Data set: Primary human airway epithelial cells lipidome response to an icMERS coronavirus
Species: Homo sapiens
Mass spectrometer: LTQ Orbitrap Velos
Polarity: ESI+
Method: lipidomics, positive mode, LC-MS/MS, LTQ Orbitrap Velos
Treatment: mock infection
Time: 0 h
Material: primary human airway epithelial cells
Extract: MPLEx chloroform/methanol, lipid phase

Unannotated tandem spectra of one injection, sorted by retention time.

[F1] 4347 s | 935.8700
over 60%:
607.6622 633.7069 634.6766 635.6704
25 to 60%:
606.6802 608.6621 632.7026 636.6674 918.9846
5 to 25%:
578.6348 579.6420 580.6581 604.6840 605.6426 609.6570 610.7005 631.6785 653.7003 660.6788 661.6824 662.6953 918.1715
up to 5%:
577.6517 651.6101 663.6600

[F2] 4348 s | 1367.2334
over 60%:
739.7391 763.6426 1351.4750
25 to 60%:
421.1999 603.5275 696.5350 711.0013 741.6659 746.0155 764.8798 765.8981 784.9673 790.9962 806.8348 871.8666 1084.2368 1121.6282 1122.5027 1128.1866 1182.2573 1210.5771 1226.6631 1263.1669 1265.9673 1280.6969 1332.8734 1350.5586
5 to 25%:
369.4348 398.1711 604.7072 701.6534 761.0548 1093.0859 1115.8965 1327.5201 1360.2861

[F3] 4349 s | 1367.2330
over 60%:
1367.2407
25 to 60%:
762.7778 1308.1482 1349.3867
5 to 25%:
286.8934 387.8436 540.5332 550.5084 691.7394 700.8464 710.7194 736.7595 737.7939 740.6215 753.8462 756.7511 763.8971 764.8210 778.7465 782.6870 784.7288 790.9386 821.6123 834.8497 992.6389 1023.1177 1113.2030 1201.8523 1219.0916 1272.3353 1283.2247 1293.0966 1310.7302 1321.3760 1331.2150 1348.6726

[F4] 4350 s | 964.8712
over 60%:
681.7144
25 to 60%:
653.6640 682.6890 707.7146
5 to 25%:
625.6168 626.6024 627.6246 654.6595 655.6625 656.6750 679.6819 680.7472 683.7042 947.1537 948.0266
up to 5%:
597.5706 628.7043 908.9016

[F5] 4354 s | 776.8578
over 60%:
759.9034
25 to 60%:
759.0563
5 to 25%:
370.3998
up to 5%:
757.8960

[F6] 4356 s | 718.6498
over 60%:
184.0733
25 to 60%:
577.5190
5 to 25%:
95.0856 340.3560
up to 5%:
106.9010 111.0897 111.1165 168.8953 183.9461 191.9367 196.8312 265.2560 387.8053 413.5058 674.7845

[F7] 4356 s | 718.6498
over 60%:
369.3945 577.5773
25 to 60%:
701.8146
5 to 25%:
184.1472 659.0037 700.8403
up to 5%:
339.3973 380.4146 658.0774 700.0250

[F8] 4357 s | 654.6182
over 60%:
636.6282
25 to 60%:
369.3904 373.3265 594.6001 599.4485 637.5149
5 to 25%:
147.0789 161.1307 205.1537 211.2238 247.1754 265.2459 271.2197 299.2635 317.3344 339.3262 365.4482 366.3783 367.3570 385.3180 391.3988 409.3138 436.7300 495.3892 554.5488 562.7933 580.0945 580.7480 591.5891 595.4587 596.4352 608.7839 610.8022 627.8967 635.8852 638.5672

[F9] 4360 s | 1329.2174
over 60%:
742.7867
5 to 25%:
700.7200 1311.3396
up to 5%:
686.8010 721.9525 724.8301 725.7651 738.6682 743.7814 744.8154 1047.3085 1109.9946 1283.0474 1297.5425 1312.2827

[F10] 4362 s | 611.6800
over 60%:
592.8107
5 to 25%:
593.8024

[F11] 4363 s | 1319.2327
over 60%:
1302.5094
25 to 60%:
715.8463 742.8577 743.7789 932.6488 1013.0234 1190.3445 1301.6864
5 to 25%:
417.4718 521.2765 681.7557 708.2034 723.9498 734.9838 735.9122 784.8163 866.7494 950.8456 979.3978 1024.0576 1030.9922 1052.0938 1064.7428 1133.4990 1158.3411 1191.0770 1201.3318 1212.4006 1240.4368 1258.5753 1259.8187 1261.3499 1262.5061 1272.5394 1284.6493 1303.5359

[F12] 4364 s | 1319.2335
over 60%:
1301.3840
25 to 60%:
786.9504 1079.4011 1259.5249 1275.0563 1302.3119 1309.7267
5 to 25%:
557.7213 634.1970 642.8640 681.8018 686.5522 716.6971 742.7581 756.6226 765.9061 770.6328 780.7943 863.1882 923.9751 951.1024 952.1427 953.9082 954.9752 1019.9277 1021.9722 1036.2330 1048.2642 1080.7386 1134.2065 1162.5480 1206.1223 1245.1683 1260.4086 1290.7450 1300.5398
